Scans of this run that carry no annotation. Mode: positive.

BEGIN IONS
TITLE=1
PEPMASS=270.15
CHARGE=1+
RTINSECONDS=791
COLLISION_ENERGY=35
151.09 21
152.15 2
216.99 6
233.72 1
241.24 1
251.13 4
252.32 13
252.93 100
270.24 1
END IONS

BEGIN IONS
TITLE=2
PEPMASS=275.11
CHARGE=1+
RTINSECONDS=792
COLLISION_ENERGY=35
113.07 15
185.18 11
196.17 15
229.01 11
231.12 14
233.19 9
239.19 7
243.22 8
247.12 6
251.98 6
257.09 100
258.16 9
259.29 7
266.07 7
END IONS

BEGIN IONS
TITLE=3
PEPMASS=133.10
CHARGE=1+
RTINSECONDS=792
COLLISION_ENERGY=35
87.01 100
104.99 1
114.98 1
END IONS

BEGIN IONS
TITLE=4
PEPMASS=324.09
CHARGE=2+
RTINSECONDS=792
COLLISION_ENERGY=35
130.19 10
131.11 65
144.10 10
162.07 11
249.99 11
258.94 100
291.96 18
306.19 13
314.94 57
386.17 31
387.22 61
516.09 32
517.20 52
557.36 8
END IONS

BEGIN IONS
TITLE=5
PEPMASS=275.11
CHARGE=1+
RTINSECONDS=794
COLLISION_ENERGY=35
113.04 21
131.13 14
185.03 12
196.20 12
197.17 9
199.21 12
215.01 10
229.14 18
231.13 10
243.16 13
246.96 10
256.57 17
257.23 100
265.59 10
END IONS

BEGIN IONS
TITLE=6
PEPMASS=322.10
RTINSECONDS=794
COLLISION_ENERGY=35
100.04 3
124.00 1
129.08 1
142.06 84
160.06 100
171.20 2
271.41 1
276.05 5
281.20 1
286.26 2
292.34 1
293.36 1
294.24 2
304.15 27
END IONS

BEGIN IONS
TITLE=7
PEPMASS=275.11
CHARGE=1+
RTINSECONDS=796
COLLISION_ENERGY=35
113.03 20
131.16 14
173.22 8
185.11 8
196.20 18
199.16 17
213.31 10
215.01 12
229.04 15
231.12 8
243.26 14
257.04 100
258.10 8
260.22 8
END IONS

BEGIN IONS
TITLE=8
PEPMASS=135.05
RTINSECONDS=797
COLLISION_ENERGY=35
75.00 1
87.08 1
88.16 7
88.96 100
93.11 2
107.01 8
114.54 8
117.00 17
123.27 7
126.01 3
END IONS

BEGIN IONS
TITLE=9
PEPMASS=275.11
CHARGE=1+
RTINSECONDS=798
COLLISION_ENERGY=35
113.03 27
131.11 13
173.18 11
185.15 8
196.07 16
199.03 10
213.25 7
229.21 15
233.09 9
257.09 100
258.16 8
259.10 8
261.39 7
266.27 9
END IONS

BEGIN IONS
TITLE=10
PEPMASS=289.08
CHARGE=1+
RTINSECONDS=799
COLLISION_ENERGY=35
127.07 2
156.24 6
157.06 100
171.10 1
185.15 6
203.15 21
243.15 2
245.22 1
246.27 1
259.21 1
270.31 15
271.32 10
273.20 1
280.04 1
END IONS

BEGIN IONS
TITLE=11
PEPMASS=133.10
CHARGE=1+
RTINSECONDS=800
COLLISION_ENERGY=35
87.04 100
104.92 2
115.00 3
END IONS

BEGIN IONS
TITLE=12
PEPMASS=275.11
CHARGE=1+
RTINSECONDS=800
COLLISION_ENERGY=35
112.99 33
131.07 9
173.05 11
185.20 10
196.20 16
213.31 10
215.18 11
231.30 9
243.24 17
246.30 7
252.11 8
257.09 100
260.11 7
266.09 11
END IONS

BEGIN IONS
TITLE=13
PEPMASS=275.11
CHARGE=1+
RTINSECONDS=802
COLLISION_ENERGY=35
113.00 29
131.17 14
141.05 8
185.07 10
196.21 23
197.17 7
199.20 8
213.18 10
229.07 7
231.31 6
243.07 14
257.09 100
259.22 13
260.33 7
END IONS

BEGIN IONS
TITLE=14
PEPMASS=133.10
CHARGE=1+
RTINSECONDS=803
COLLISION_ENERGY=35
87.11 100
105.06 1
115.02 2
END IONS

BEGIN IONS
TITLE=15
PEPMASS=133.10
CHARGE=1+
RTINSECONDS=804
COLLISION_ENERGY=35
87.14 100
105.08 2
114.99 2
END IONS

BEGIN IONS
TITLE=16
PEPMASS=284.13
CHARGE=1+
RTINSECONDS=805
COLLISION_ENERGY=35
104.97 15
152.12 6
163.07 7
180.11 4
230.85 4
238.10 5
239.23 10
241.25 4
242.17 4
255.28 3
265.53 6
266.44 38
267.08 100
275.37 3
END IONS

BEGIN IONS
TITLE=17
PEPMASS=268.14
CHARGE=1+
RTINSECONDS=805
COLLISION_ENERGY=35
196.21 4
226.29 9
227.32 4
228.24 5
229.14 7
234.24 3
241.19 7
242.29 6
251.43 4
252.30 35
253.01 100
254.14 4
255.20 12
260.96 7
END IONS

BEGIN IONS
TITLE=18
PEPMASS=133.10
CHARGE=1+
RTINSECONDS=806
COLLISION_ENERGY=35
87.00 100
89.04 1
105.07 2
114.97 2
END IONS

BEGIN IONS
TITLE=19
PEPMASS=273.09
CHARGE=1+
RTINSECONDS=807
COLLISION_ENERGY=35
112.07 16
140.04 49
141.00 44
157.07 32
185.09 46
227.21 43
229.43 16
231.11 15
231.99 34
245.12 20
254.35 17
255.16 100
256.18 16
263.89 24
END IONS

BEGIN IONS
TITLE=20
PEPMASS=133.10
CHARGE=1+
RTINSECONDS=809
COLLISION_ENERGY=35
87.03 100
105.05 2
115.07 2
END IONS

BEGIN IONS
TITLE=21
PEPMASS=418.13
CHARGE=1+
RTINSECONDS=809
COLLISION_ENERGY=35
134.16 6
136.05 2
152.14 14
170.11 26
314.29 2
332.26 32
338.33 8
356.23 39
372.08 1
374.27 100
382.25 2
400.20 56
END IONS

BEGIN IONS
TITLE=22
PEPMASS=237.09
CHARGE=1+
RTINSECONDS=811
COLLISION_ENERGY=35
146.06 100
219.03 9
END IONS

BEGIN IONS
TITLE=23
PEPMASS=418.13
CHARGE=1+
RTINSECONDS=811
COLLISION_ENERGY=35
134.10 6
135.99 3
152.04 14
170.20 26
314.21 1
332.31 28
338.30 8
356.19 43
372.07 1
374.25 100
382.17 2
400.20 56
END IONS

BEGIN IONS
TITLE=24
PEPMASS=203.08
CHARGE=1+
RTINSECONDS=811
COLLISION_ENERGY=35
157.12 100
185.06 3
END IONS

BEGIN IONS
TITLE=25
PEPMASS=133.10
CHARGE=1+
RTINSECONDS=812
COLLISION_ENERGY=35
87.02 100
89.00 1
105.01 3
115.01 2
END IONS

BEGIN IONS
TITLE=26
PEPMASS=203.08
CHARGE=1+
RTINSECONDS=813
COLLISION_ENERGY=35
130.03 1
157.11 100
185.19 3
END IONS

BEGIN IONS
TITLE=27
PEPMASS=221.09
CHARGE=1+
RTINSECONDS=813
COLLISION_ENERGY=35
177.13 41
205.11 100
END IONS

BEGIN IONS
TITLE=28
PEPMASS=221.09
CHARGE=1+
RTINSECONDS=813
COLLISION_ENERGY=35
176.07 62
204.13 100
205.17 2
END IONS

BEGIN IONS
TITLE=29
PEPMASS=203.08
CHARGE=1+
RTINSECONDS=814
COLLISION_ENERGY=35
157.13 100
185.06 4
END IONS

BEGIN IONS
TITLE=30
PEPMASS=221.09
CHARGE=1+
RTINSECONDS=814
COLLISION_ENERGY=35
176.25 1
177.12 42
205.09 100
END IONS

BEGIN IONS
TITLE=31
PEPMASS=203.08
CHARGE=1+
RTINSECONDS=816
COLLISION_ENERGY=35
157.12 100
185.08 3
END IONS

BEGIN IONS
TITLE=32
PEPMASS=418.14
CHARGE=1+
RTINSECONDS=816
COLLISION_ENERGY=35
134.04 4
136.11 2
152.16 13
170.13 23
314.20 1
332.18 28
338.17 8
356.22 40
374.24 100
382.26 1
400.21 56
END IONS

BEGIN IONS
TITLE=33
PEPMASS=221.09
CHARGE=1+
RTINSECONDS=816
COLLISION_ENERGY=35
176.22 1
177.12 43
205.16 100
207.15 1
END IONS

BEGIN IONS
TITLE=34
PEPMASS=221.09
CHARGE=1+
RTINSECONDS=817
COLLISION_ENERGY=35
175.45 5
176.06 59
204.13 100
205.10 2
END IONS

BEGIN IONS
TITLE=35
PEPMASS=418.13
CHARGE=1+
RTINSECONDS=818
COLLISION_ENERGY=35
134.16 7
136.13 2
152.07 14
170.10 25
314.32 1
332.26 31
338.26 10
356.21 44
374.28 100
382.18 1
400.16 60
END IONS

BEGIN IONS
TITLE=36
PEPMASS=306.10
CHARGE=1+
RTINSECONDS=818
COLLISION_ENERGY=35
126.10 1
144.01 100
288.13 1
END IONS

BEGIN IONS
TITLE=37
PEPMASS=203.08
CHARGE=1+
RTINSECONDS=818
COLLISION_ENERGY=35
157.05 100
185.05 4
END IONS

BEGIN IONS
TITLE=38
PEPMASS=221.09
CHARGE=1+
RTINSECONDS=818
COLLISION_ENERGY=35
176.14 1
177.11 43
205.13 100
207.11 2
END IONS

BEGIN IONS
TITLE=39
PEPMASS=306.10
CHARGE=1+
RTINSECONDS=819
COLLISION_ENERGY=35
144.00 100
145.13 9
164.14 1
END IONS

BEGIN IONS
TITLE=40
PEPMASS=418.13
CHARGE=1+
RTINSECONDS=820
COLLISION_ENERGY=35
134.02 5
136.08 2
152.07 14
170.15 23
314.29 1
332.20 33
338.23 8
356.24 43
371.94 3
374.15 100
382.20 2
400.15 55
END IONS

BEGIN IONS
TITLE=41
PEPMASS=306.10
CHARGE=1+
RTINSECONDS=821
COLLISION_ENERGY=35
127.05 1
144.09 85
145.09 100
164.10 10
289.19 3
END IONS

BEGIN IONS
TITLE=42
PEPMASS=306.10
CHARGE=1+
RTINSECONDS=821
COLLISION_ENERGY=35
144.07 100
145.06 7
END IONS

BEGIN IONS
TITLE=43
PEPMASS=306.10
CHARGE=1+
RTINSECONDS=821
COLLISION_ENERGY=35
126.05 1
127.04 1
144.07 92
145.05 100
164.08 11
289.20 2
END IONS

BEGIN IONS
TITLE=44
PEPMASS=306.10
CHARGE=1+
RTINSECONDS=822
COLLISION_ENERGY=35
144.09 26
145.23 17
146.01 100
164.07 3
165.11 2
290.06 1
END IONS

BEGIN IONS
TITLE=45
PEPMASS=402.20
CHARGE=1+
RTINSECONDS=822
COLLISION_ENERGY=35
127.07 3
145.10 10
162.98 25
215.27 2
222.86 100
240.20 1
288.80 3
324.96 53
326.08 2
370.17 2
372.34 2
384.07 19
384.78 21
392.68 2
END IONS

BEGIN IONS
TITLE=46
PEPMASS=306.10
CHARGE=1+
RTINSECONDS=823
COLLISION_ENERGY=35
126.05 1
144.04 100
145.05 7
END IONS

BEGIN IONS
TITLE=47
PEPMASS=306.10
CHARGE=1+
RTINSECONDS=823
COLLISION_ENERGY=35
125.97 2
127.14 2
144.08 98
145.08 100
164.10 13
289.20 1
END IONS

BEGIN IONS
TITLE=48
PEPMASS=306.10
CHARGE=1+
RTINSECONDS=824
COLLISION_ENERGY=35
128.16 1
144.11 30
145.18 18
146.02 100
164.08 3
165.10 2
END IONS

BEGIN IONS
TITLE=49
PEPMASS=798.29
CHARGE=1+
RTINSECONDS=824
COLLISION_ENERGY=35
429.43 29
517.21 27
533.72 32
534.33 73
635.30 26
705.60 40
711.18 39
713.37 28
717.82 26
734.87 100
754.17 25
776.00 42
780.53 84
781.15 57
END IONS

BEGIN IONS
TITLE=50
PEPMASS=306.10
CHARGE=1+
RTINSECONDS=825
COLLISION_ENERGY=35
126.12 1
144.07 100
145.09 6
END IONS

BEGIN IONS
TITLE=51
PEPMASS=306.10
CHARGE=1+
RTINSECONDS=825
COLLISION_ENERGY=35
126.06 1
127.11 1
144.13 100
145.07 93
164.09 14
289.13 2
END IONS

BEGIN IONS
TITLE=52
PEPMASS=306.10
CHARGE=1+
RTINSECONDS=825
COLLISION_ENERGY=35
144.07 27
145.21 17
146.00 100
164.15 5
165.11 2
290.24 2
END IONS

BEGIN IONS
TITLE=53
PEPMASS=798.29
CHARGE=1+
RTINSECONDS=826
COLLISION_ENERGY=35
458.81 78
468.40 41
536.24 52
580.35 36
625.92 23
627.77 24
665.23 85
681.97 74
692.35 30
729.95 38
734.84 100
762.24 68
780.31 78
780.92 58
END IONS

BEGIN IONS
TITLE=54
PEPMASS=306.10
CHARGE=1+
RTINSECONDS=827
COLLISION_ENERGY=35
126.12 1
144.03 100
145.06 7
END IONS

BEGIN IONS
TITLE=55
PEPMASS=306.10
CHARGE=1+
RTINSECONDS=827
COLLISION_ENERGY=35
126.03 1
127.09 1
144.13 100
145.08 96
164.18 17
257.38 1
261.11 3
289.25 4
END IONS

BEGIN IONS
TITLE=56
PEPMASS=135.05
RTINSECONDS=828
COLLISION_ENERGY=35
75.05 1
88.01 6
88.98 100
93.13 2
107.02 7
112.53 3
114.45 6
116.97 14
118.01 1
119.05 4
123.28 4
125.93 1
126.61 2
END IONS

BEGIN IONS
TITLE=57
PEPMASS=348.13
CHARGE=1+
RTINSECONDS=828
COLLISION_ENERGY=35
123.08 19
150.93 28
169.11 100
180.17 11
186.15 13
215.22 2
235.07 3
302.03 4
303.15 4
329.30 3
330.24 16
330.99 4
332.66 3
338.98 5
END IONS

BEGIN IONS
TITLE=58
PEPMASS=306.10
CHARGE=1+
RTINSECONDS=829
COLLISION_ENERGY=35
144.05 100
145.09 6
164.05 1
287.27 1
288.32 1
289.18 1
END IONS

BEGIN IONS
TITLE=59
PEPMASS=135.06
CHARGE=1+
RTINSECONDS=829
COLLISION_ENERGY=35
75.04 1
88.11 7
89.00 100
93.03 2
106.96 9
112.59 2
114.36 4
116.97 15
117.98 1
119.06 3
123.23 3
126.34 2
END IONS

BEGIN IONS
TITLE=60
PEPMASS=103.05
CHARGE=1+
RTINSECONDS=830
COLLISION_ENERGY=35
56.98 3
59.94 64
60.97 1
75.02 100
81.81 55
84.93 22
86.09 3
90.74 34
99.66 2
END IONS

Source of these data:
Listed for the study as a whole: Medicago truncatula, blank sample
Instrument: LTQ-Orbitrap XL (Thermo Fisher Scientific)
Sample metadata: cultivar: Jemalong A17; treatment: 15N-labeled; tissue: shoot; organism: Medicago truncatula
Title: Medicago truncatula shoot metabolite analysis using stable isotopes
